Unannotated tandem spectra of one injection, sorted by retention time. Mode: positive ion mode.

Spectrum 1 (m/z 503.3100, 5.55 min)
503.310	100
501.334	3
486.305	1
485.298	6
460.324	3
459.317	9
441.308	3
391.242	2
390.240	6
389.240	10
245.111	1
217.114	2
119.058	2

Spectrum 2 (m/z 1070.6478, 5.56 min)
1070.649	100
1007.653	16
1006.655	21
957.570	17
721.404	14
720.405	42
719.402	100
703.408	19
701.386	16
596.427	33
588.304	15
483.338	45
475.218	43
465.334	18
441.263	25
394.157	16
370.251	20
362.131	18
360.189	15
352.237	19
261.113	21
227.159	13

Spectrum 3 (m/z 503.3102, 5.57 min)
503.309	100
501.350	5
487.306	1
486.305	3
485.297	4
460.324	2
459.316	5
441.309	3
390.241	4
389.238	14
311.287	2
159.100	2

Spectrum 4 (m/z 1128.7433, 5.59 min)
1110.733	13
923.611	9
761.496	9
760.491	33
759.489	83
741.480	11
696.500	22
695.496	54
646.400	9
597.430	27
596.427	81
554.354	9
533.316	15
484.342	27
483.339	100
442.269	14
441.265	64
416.234	9
371.254	12
370.251	58
328.177	15
227.158	21

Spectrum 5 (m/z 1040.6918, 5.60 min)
687.457	8
686.453	29
685.450	76
682.484	17
681.480	41
583.413	25
582.410	79
572.363	11
554.353	10
470.326	27
469.323	100
459.276	13
442.268	11
441.265	51
360.204	8
357.238	14
356.235	67
328.176	17
326.234	11
227.159	26
199.162	9
86.064	8

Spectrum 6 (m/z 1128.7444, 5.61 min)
1110.733	10
923.610	8
761.497	9
760.492	30
759.488	82
741.478	10
696.498	20
695.496	49
646.400	9
597.429	27
596.426	82
554.353	10
533.316	13
484.342	27
483.339	100
442.267	14
441.265	66
371.255	12
370.250	63
328.177	15
326.233	10
227.159	23

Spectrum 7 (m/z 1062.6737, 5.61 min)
1062.674	100
1060.649	1
950.594	1
949.587	2
819.496	1
818.492	4
708.437	2
707.433	5
686.456	2
685.450	3
682.484	1
681.479	2
583.412	2
582.408	2
539.818	1
470.327	1
469.323	4
442.271	1
441.269	2
357.237	1
356.234	2
227.159	1

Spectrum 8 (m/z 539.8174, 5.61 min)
539.816	95
536.273	13
497.276	9
484.278	38
483.775	72
483.274	100
474.770	20
474.267	28
426.729	30
418.226	43
417.725	59
408.714	9
382.734	10
382.232	42
381.730	88
372.726	27
368.723	12
362.695	21
362.194	51
340.311	15
102.025	13
86.063	32

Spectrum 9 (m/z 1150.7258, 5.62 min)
1150.728	100
950.487	1
833.514	1
832.511	5
782.477	2
781.469	4
760.512	1
759.494	1
696.509	1
597.436	1
596.426	1
584.337	1
484.350	2
483.337	2
456.224	1
442.265	1
371.252	1
370.253	2
328.174	1

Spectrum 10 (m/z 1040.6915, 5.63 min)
687.457	7
686.454	28
685.450	76
682.484	18
681.480	43
583.413	24
582.410	72
572.364	11
554.353	11
470.326	25
469.323	100
459.277	12
442.269	12
441.265	51
357.238	14
356.235	69
328.177	16
326.234	10
245.171	7
227.159	25
199.162	7
86.064	8

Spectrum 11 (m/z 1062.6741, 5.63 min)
1062.674	100
1060.657	1
950.594	1
949.585	1
894.460	1
819.496	1
818.491	4
708.436	1
707.434	4
687.459	1
686.451	2
685.450	3
682.482	1
681.478	1
583.414	2
582.411	3
539.815	1
470.327	1
469.323	3
442.266	1
441.265	2
356.236	2

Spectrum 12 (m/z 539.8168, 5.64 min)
539.818	100
498.277	8
497.277	34
484.277	23
483.774	51
483.273	88
474.769	10
474.268	14
427.231	10
426.729	25
418.224	24
417.723	58
382.733	13
382.232	38
381.730	62
372.724	22
362.696	21
362.191	35
340.311	24
283.253	9
102.026	9
86.064	31

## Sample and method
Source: Micrococcus sp.
Mass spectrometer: impact HD
Material: culture extract of skin isolate
Extract: SPE HLB, 100% MeOH elution
Medium: TSB
Setting: human skin isolate
Data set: Human Skin Microbiome Isolates
Tags: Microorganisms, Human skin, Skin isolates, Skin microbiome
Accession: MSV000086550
